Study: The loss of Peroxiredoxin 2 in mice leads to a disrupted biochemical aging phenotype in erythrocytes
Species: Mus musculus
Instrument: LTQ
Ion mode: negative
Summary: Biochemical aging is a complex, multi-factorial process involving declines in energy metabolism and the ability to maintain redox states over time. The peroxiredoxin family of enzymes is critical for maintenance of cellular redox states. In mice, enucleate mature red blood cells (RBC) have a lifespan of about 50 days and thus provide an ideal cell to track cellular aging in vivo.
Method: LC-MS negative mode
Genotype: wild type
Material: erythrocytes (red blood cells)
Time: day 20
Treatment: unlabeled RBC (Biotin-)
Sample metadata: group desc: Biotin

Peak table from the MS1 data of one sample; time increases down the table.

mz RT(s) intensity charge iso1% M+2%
339.2 173 2.0e3 - - -
343.1 173 1.6e3 - - -
140.2 173 1.6e3 - - -
423.9 173 1.5e3 - - -
372.1 173 1.5e3 - - -
122.4 174 1.3e4 - - -
261.0 174 9.8e3 - - -
236.0 174 6.6e3 - - -
822.7 174 4.4e3 - - -
640.0 174 3.7e3 - - -
257.3 174 3.1e3 - - -
298.2 174 2.8e3 - - -
128.3 174 2.2e3 - - -
216.2 174 2.1e3 - - -
286.2 174 1.5e3 - - -
385.1 174 1.5e3 - - -
323.5 174 1.4e3 - - -
503.6 174 1.4e3 - - -
234.1 174 1.1e4 1 17 -
258.2 174 6.2e3 - - -
820.8 174 5.9e3 1 22 -
237.1 174 2.7e3 - - -
495.2 174 2.5e3 - - -
435.1 174 2.4e3 - - -
440.0 174 1.8e3 - - -
496.2 174 1.8e3 - - -
291.1 174 1.7e3 - - -
293.9 174 1.7e3 - - -
336.2 174 1.4e3 - - -
396.2 175 1.2e4 - - -
178.1 175 1.1e4 - - -
421.1 175 9.4e3 1 25 18
641.8 175 4.6e3 1 30 -
418.5 175 1.8e3 - - -
437.1 175 1.8e3 - - -
204.2 175 1.6e3 - - -
379.0 175 1.4e3 - - -
305.3 175 1.4e3 - - -
329.9 175 1.8e3 - - -
413.2 176 5.2e3 1 23 -
191.2 176 1.9e3 - - -
641.1 176 1.9e3 - - -
343.8 176 1.4e3 - - -
340.4 176 1.4e3 - - -
233.4 176 1.4e3 - - -
559.4 176 7.4e3 1 28 -
373.0 176 1.8e3 - - -
365.6 176 2.9e3 - - -
502.6 176 1.5e3 - - -
338.0 177 1.6e3 - - -
268.2 177 1.3e3 - - -
424.1 178 1.8e3 - - -
372.4 178 1.6e3 - - -
323.0 178 1.4e3 - - -
189.1 179 5.7e3 - - -
160.5 179 2.1e3 - - -
328.0 179 1.5e3 - - -
556.7 180 1.5e3 - - -
293.3 180 1.8e3 - - -
246.3 180 1.6e3 - - -
417.7 180 1.5e3 - - -
286.4 180 1.4e3 - - -
206.4 181 1.9e3 - - -
339.4 181 1.8e3 - - -
268.2 181 2.8e3 - - -
313.3 181 1.7e3 - - -
373.3 181 1.7e3 - - -
477.6 181 1.4e3 - - -
381.5 181 1.3e3 - - -
316.5 182 3.2e3 - - -
266.7 182 2.9e3 - - -
334.6 182 2.8e3 1 25 -
356.8 182 2.4e3 - - -
328.4 182 2.3e3 - - -
156.2 182 1.8e3 - - -
250.8 182 5.0e3 - - -
557.1 182 1.4e3 1 29 -
325.0 182 1.4e3 - - -
534.5 182 1.4e3 - - -
603.5 183 4.9e3 1 38 -
493.7 183 1.7e3 - - -
266.2 184 1.9e3 - - -
311.2 184 7.1e3 - - -
462.2 184 5.8e3 - - -
202.3 184 5.8e3 - - -
326.4 184 1.8e3 - - -
440.5 184 1.3e3 - - -
228.1 185 8.5e3 - - -
415.5 185 1.5e3 - - -
252.4 185 1.3e3 - - -
312.4 185 3.0e3 - - -
461.3 185 1.6e3 - - -
385.1 186 3.7e3 - - -
280.4 186 2.5e3 - - -
400.7 186 1.9e3 - - -
324.7 186 1.6e3 - - -
296.2 186 1.4e3 - - -
315.1 186 1.4e3 - - -
250.2 186 1.5e3 - - -
412.8 186 1.3e3 1 45 -
